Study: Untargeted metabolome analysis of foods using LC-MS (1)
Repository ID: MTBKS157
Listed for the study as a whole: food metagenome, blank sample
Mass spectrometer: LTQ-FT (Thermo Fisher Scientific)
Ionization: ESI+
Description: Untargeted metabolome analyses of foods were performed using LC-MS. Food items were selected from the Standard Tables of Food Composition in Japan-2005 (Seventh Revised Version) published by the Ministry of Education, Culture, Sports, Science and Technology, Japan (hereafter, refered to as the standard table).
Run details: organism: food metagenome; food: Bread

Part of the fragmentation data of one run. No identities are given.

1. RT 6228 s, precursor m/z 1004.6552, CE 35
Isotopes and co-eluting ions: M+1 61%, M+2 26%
986.424	18
916.590	8
846.413	8
701.617	8
684.552	8
631.355	8
621.360	12
615.538	100
613.287	18
597.601	14
531.351	13
491.477	21
373.385	21
337.408	8

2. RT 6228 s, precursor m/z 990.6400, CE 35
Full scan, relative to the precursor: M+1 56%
973.874	32
909.624	28
873.781	13
856.360	22
829.757	100
818.602	20
711.492	58
683.597	23
667.786	33
615.678	25
498.752	16
496.326	33
354.779	27
351.083	16

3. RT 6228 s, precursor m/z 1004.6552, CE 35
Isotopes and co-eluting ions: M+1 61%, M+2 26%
987.675	68
945.866	26
937.200	19
846.729	16
836.326	12
775.721	19
724.484	18
635.643	17
632.702	17
631.873	29
616.521	100
614.577	40
543.426	28
520.751	17

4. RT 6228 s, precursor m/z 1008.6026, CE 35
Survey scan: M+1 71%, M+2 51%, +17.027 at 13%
977.301	50
964.683	45
958.446	35
922.483	41
893.357	34
890.872	74
845.564	65
755.513	35
739.029	39
722.988	40
697.682	57
683.749	100
532.637	54
456.768	72

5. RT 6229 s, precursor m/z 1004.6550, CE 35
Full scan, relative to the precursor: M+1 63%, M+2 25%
987.214	13
986.436	47
968.909	12
915.876	9
835.202	9
684.275	13
615.625	100
613.611	24
606.639	10
597.623	16
573.630	17
531.573	25
523.486	8
491.375	31

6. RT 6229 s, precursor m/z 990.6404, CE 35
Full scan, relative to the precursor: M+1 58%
932.005	19
923.832	21
901.386	29
857.658	21
829.794	20
712.485	22
711.274	43
691.816	29
683.539	46
615.621	69
613.719	100
496.388	68
478.313	82
276.945	17

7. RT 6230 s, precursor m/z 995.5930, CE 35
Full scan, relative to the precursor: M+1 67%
979.553	29
978.672	100
977.845	59
908.589	64
907.574	37
856.618	18
833.857	17
827.440	43
826.344	50
743.361	16
716.590	18
715.452	81
684.536	19
683.504	27

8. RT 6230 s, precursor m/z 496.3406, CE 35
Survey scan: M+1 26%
479.502	100
478.435	22
466.399	3
185.111	23
183.998	90

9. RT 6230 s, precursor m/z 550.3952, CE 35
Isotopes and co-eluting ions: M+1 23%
532.532	3
515.321	100

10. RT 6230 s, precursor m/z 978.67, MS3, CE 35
866.483	23
816.633	44
811.635	27
796.639	27
765.594	25
698.416	92
697.538	100
687.221	12
683.667	11
682.426	11
648.443	11
591.666	13
536.682	15
497.363	18

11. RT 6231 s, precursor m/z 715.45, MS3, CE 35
687.640	18
670.974	10
616.286	26
601.570	23
589.209	12
576.484	10
575.362	28
554.566	14
553.404	100
413.450	8
405.510	9
391.184	6
375.565	8
347.281	20

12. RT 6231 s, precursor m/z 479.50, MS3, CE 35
420.444	100
419.465	17
238.863	2
180.889	6

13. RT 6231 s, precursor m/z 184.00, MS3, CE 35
165.884	10
124.969	40
85.956	100
59.938	5

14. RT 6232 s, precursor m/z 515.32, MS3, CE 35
497.445	35
441.430	12
415.311	11
397.292	8
341.364	100
231.125	7
175.110	3

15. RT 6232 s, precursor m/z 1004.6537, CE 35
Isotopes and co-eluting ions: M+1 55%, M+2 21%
986.366	19
970.579	7
824.993	11
681.053	8
631.780	10
621.577	13
615.661	100
614.998	7
613.513	8
597.512	22
545.371	7
531.466	18
491.429	21
337.367	10

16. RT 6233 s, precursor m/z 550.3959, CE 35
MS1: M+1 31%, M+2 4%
532.906	3
515.404	100

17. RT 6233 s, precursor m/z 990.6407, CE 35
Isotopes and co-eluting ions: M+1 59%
973.612	53
972.806	24
923.704	30
904.915	25
888.658	27
829.494	31
712.504	52
711.626	96
695.293	33
683.647	37
679.130	24
549.571	25
496.365	100
478.232	57

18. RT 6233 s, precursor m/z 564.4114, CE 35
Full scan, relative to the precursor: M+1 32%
515.329	100
497.321	3
341.294	3

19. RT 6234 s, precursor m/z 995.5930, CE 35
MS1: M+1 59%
978.550	16
977.585	100
907.559	32
867.718	12
855.599	19
833.716	12
826.625	31
826.015	33
742.342	14
716.447	5
715.493	41
714.875	11
699.533	4
683.457	24

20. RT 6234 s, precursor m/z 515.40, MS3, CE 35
497.360	53
441.319	7
415.151	6
397.264	9
341.398	100
231.118	6

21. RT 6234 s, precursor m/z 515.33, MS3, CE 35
497.471	45
441.334	9
415.416	11
397.348	5
341.393	100
231.146	9
175.066	3

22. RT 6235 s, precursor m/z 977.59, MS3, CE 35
917.536	4
857.756	2
815.639	21
699.566	3
697.461	100
685.839	2
683.503	34
575.340	2
521.526	7
353.416	2

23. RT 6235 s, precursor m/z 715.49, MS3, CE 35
615.655	3
601.461	22
589.387	9
575.299	41
573.252	3
555.418	15
553.469	100
531.222	5
475.282	5
455.693	5
427.429	10
405.241	5
368.243	3
347.240	5

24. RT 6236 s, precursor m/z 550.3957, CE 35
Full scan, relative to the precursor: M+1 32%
515.332	100

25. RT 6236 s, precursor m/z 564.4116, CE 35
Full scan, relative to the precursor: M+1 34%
515.346	100
341.213	2

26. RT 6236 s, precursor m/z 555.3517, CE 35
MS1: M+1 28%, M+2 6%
538.395	8
537.732	8
537.118	24
523.680	10
509.531	6
506.341	6
496.877	4
481.444	20
390.258	4
363.181	4
342.086	4
341.278	28
271.109	4
214.980	100

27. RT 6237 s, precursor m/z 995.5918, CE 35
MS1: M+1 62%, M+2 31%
978.766	17
977.675	100
907.560	23
867.459	10
855.520	19
833.815	9
833.103	7
826.544	47
825.642	23
742.409	13
715.389	50
699.637	8
684.481	6
683.458	46

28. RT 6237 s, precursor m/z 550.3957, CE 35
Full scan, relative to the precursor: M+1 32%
533.799	2
516.370	100
515.445	12
498.737	2

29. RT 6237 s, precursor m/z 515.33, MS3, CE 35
497.437	52
441.385	8
415.361	12
397.268	8
341.326	100
231.130	7
175.173	3

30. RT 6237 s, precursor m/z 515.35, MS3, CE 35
497.328	55
441.413	12
415.254	17
397.435	10
341.322	100
231.113	8

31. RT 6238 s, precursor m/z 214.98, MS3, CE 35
197.093	100

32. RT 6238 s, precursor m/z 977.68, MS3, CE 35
815.705	15
805.229	2
697.412	100
683.502	43
681.486	5
641.381	2
521.142	4

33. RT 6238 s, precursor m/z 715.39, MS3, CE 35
687.325	5
652.172	9
602.469	7
575.521	12
571.291	5
553.412	100
552.400	16
546.689	8
519.587	7
453.303	7
443.503	12
413.401	5
403.182	10
391.343	5

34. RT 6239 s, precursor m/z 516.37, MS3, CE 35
498.372	88
497.572	7
442.455	24
416.171	6
415.003	4
398.310	9
395.285	3
342.348	100
341.573	21
250.992	4
232.025	12
231.290	21
175.088	4

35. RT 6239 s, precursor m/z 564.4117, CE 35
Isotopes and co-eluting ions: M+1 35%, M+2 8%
515.322	100
341.253	2

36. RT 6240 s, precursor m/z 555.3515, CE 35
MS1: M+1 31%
538.306	9
537.317	42
524.184	6
523.214	13
519.824	6
505.582	5
504.977	6
482.331	7
481.469	23
419.267	10
342.358	5
287.020	9
215.957	7
215.056	100

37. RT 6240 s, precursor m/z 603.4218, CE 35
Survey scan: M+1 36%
585.533	12
567.593	10
547.860	6
540.711	7
539.380	3
535.704	7
520.230	4
515.379	100
493.312	3
466.543	3
446.520	5
437.729	3
412.296	6
338.889	3

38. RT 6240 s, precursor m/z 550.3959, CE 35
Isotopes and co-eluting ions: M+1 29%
533.660	2
516.467	100
515.501	52

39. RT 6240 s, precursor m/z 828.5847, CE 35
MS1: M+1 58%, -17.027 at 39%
810.453	58
809.626	100
779.450	40
778.461	83
572.758	46
552.723	53
549.462	61
544.346	31
524.553	34
523.586	53
522.467	43
521.441	44
496.549	32
495.481	80

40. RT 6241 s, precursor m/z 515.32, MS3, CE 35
497.467	58
441.368	10
415.346	12
397.282	7
341.388	100
267.074	3
231.154	15
175.024	4

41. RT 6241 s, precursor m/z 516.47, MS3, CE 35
498.428	52
442.419	13
441.564	5
416.469	5
415.497	5
398.256	10
386.705	3
342.291	100
341.314	37
268.052	5
232.125	3
231.125	7
175.089	9

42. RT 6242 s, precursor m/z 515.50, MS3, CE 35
497.241	9
441.506	8
415.164	3
341.328	100
325.644	8
232.961	5
230.925	3

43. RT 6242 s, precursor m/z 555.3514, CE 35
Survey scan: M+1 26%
538.142	7
537.494	43
523.241	10
512.244	6
506.314	7
505.218	16
492.284	7
488.401	10
463.281	16
354.289	5
270.980	8
221.118	9
216.207	5
215.152	100

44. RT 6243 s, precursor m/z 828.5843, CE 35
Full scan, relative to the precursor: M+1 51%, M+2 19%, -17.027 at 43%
810.564	33
809.613	100
778.771	51
778.075	29
578.896	23
571.452	25
550.428	32
549.521	39
524.491	42
522.515	58
521.502	36
497.461	23
496.557	39
494.902	41

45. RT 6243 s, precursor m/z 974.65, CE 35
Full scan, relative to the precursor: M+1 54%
956.763	54
930.534	53
846.519	28
812.665	32
791.537	33
718.377	26
717.219	52
697.431	59
695.399	89
683.445	100
681.799	47
651.741	28
499.496	26
279.210	26

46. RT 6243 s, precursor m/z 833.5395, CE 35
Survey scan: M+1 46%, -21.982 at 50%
815.643	2
814.593	2
745.609	3
723.568	2
719.619	2
705.567	3
671.540	3
554.441	9
553.398	100
538.462	2
522.410	5
521.429	64
465.202	3
335.298	5

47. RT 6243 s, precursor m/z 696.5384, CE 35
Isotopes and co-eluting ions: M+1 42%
679.417	11
678.312	25
665.570	29
664.500	23
660.561	21
647.342	39
629.413	100
611.489	60
591.769	17
551.608	14
547.379	11
529.540	43
489.499	17
397.458	21

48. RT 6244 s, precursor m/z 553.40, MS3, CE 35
535.326	6
480.095	3
466.647	3
465.412	100
441.382	4
440.281	3
439.161	6
425.163	4
392.211	2
391.411	33
335.324	22
303.428	3
277.416	17

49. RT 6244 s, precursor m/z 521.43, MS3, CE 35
465.391	18
242.968	100
241.163	28

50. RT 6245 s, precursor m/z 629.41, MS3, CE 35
620.286	20
611.567	100
610.740	25
557.756	11
555.247	10
515.489	10
501.207	11
463.201	15
415.421	18
321.523	44
281.454	13
275.459	9
259.536	17
227.095	10

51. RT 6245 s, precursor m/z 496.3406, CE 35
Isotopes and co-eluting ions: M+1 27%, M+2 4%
479.293	3
478.432	100
184.007	85

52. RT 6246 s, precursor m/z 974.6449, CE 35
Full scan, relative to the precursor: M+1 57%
956.734	25
955.623	29
889.842	13
813.641	42
718.362	26
717.560	38
695.398	94
693.993	15
683.533	100
681.513	30
631.564	23
629.736	17
619.761	18
461.516	20

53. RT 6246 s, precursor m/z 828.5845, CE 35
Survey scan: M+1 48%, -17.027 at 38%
810.839	21
809.788	48
778.410	100
754.329	22
701.419	22
685.378	38
654.530	20
578.589	28
571.642	27
550.526	38
549.567	58
524.021	44
521.407	33
496.370	25

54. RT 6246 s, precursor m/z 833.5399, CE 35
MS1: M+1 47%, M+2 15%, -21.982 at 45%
815.811	2
745.619	3
554.421	7
553.380	100
522.378	3
521.373	50
335.371	3

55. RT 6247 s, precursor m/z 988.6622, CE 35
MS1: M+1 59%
970.212	34
951.463	5
876.905	22
867.575	5
840.024	8
825.252	7
801.697	7
777.426	7
732.391	9
642.107	28
615.577	100
597.752	15
529.188	6
354.342	12

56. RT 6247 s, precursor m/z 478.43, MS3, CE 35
419.328	100
283.220	11

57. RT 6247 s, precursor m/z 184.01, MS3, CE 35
165.945	10
124.917	26
104.224	3
85.964	100
71.063	3
59.946	8

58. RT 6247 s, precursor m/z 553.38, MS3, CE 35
535.671	3
505.349	3
483.383	6
465.361	100
453.508	10
443.458	5
441.330	5
413.244	3
392.158	4
391.399	29
375.429	4
335.319	21
278.082	5
277.158	20

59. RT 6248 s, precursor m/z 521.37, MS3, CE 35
416.124	16
359.732	21
243.356	100
240.498	17

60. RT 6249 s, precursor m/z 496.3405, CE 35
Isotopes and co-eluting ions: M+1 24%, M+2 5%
479.177	3
478.404	100
183.965	81

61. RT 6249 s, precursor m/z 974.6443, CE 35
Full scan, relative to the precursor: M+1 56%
956.515	34
907.685	24
830.621	36
813.721	32
810.704	27
718.601	31
717.573	42
695.628	80
694.969	36
683.528	100
631.556	34
629.405	66
521.264	24
519.627	22

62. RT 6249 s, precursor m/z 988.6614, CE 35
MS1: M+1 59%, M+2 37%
969.685	49
873.815	15
871.688	22
759.252	43
747.320	21
743.760	28
741.396	35
723.710	13
688.641	17
615.716	100
615.106	76
609.781	24
597.587	31
409.275	16

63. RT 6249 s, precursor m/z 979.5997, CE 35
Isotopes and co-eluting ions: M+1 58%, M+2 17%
817.589	13
699.450	49
684.477	4
683.481	100
537.504	3
521.437	6

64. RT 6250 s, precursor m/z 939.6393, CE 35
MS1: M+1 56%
922.214	28
921.238	62
881.441	23
865.901	26
851.894	36
840.741	16
683.582	100
681.462	21
643.746	17
627.804	19
626.814	25
625.589	16
615.607	29
497.728	19

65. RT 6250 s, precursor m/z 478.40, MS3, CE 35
419.302	100
283.137	6
180.882	3
162.831	3

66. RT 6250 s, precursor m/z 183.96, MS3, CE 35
165.960	9
124.861	27
85.882	100
59.911	3

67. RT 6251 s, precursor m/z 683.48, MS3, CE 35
522.637	3
521.377	100
405.262	11
347.171	9

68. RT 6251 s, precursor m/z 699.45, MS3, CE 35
681.480	2
599.413	3
538.444	3
537.348	100
405.367	9
365.111	2
347.091	3

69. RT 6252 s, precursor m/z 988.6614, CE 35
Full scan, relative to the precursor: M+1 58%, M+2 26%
970.712	5
970.100	7
949.501	7
921.606	3
876.413	3
759.264	20
705.677	8
692.667	3
676.522	3
615.572	100
597.609	20
523.825	3
431.350	3
339.385	5

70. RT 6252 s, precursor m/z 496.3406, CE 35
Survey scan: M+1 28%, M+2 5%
478.407	100
183.987	85

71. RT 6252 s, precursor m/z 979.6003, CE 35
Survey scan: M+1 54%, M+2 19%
817.577	10
699.431	47
684.467	5
683.467	100
537.365	4
521.372	6

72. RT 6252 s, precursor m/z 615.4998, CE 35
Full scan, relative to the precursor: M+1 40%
597.553	100
579.533	7
559.564	5
557.552	5
545.532	8
541.448	16
531.574	8
523.531	51
517.579	8
505.487	11
503.491	16
489.477	5
485.493	5
355.408	4

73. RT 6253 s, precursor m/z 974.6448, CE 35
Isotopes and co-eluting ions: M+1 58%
925.633	17
875.128	41
826.350	19
813.421	16
696.614	20
695.414	90
684.418	17
683.573	100
681.470	27
631.518	19
601.060	15
533.340	19
519.524	15
517.422	22

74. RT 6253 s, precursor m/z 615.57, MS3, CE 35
597.538	31
579.561	15
541.427	27
523.728	12
503.478	6
405.448	7
397.388	25
375.664	19
315.354	6
311.709	8
195.054	100

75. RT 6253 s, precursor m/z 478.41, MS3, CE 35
419.385	100
238.792	3

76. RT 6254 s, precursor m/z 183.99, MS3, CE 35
165.986	13
124.940	24
86.004	100
59.983	6

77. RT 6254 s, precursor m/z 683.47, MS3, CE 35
522.570	5
521.388	100
405.166	12
347.170	8

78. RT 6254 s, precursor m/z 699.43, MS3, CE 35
681.466	10
611.563	4
599.373	3
539.508	2
538.380	6
537.480	100
421.039	3
405.385	5
365.201	3

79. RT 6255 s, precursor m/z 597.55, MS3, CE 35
579.551	67
561.486	21
541.511	83
524.090	21
523.409	100
505.466	32
487.463	32
469.826	17
423.594	17
413.477	22
353.417	20
351.208	16
239.287	16
207.294	14

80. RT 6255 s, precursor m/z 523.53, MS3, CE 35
505.525	100
421.773	20
411.406	21
409.456	21
397.215	17
389.665	12
383.097	12
356.971	20
355.227	22
339.489	25
267.358	21
255.099	15
249.333	19
207.066	12

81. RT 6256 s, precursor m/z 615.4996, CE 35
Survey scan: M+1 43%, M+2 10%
597.507	100
579.489	7
559.555	6
557.621	5
545.471	5
541.461	12
531.534	9
523.574	35
517.498	12
513.615	4
505.386	11
503.484	12
489.513	6
477.365	4

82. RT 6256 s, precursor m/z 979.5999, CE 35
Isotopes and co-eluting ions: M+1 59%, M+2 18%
817.634	12
699.458	42
684.366	5
683.461	100
537.407	3
521.388	8
405.311	2

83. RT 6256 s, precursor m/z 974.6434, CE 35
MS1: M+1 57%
925.687	100
914.286	56
889.810	52
813.549	44
734.700	46
697.707	96
684.538	58
659.457	48
631.869	37
630.751	47
627.746	70
613.646	57
521.475	63
353.347	39

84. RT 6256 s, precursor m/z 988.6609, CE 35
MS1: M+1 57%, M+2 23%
970.480	6
940.148	4
778.571	11
777.432	5
770.073	17
759.625	3
742.122	31
733.599	6
623.473	9
616.357	100
615.271	36
613.272	3
598.486	14
480.985	4

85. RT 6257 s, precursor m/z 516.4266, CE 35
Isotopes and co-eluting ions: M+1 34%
485.009	70
484.333	11
466.520	4
327.279	4
286.868	3
268.962	100
181.157	7
163.088	3

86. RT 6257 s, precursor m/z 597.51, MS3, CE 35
579.523	77
561.648	31
541.563	81
523.574	100
505.501	87
495.424	11
463.449	14
435.591	11
415.511	14
413.408	19
339.451	13
325.369	11
261.229	12
199.366	14

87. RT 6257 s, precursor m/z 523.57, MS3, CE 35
505.496	100
453.485	20
439.466	16
437.244	20
435.496	29
425.469	22
423.398	24
421.684	12
411.562	21
397.642	20
325.342	28
286.752	18
243.320	15
227.096	24

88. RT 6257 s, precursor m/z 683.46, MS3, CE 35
627.447	4
522.433	3
521.361	100
405.308	16
403.115	2
363.189	4
347.185	6

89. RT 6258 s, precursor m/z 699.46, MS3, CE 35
681.481	4
538.420	6
537.381	100
519.485	2
405.271	8

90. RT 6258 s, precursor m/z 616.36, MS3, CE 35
597.470	100
559.505	6
505.654	12
503.865	21
489.660	20
439.746	6
437.941	23
434.200	7
411.694	35
299.602	5
291.066	7
261.342	5
197.253	11

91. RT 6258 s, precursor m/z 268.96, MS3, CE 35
181.191	100
180.448	12
163.044	40
126.539	2
81.002	3
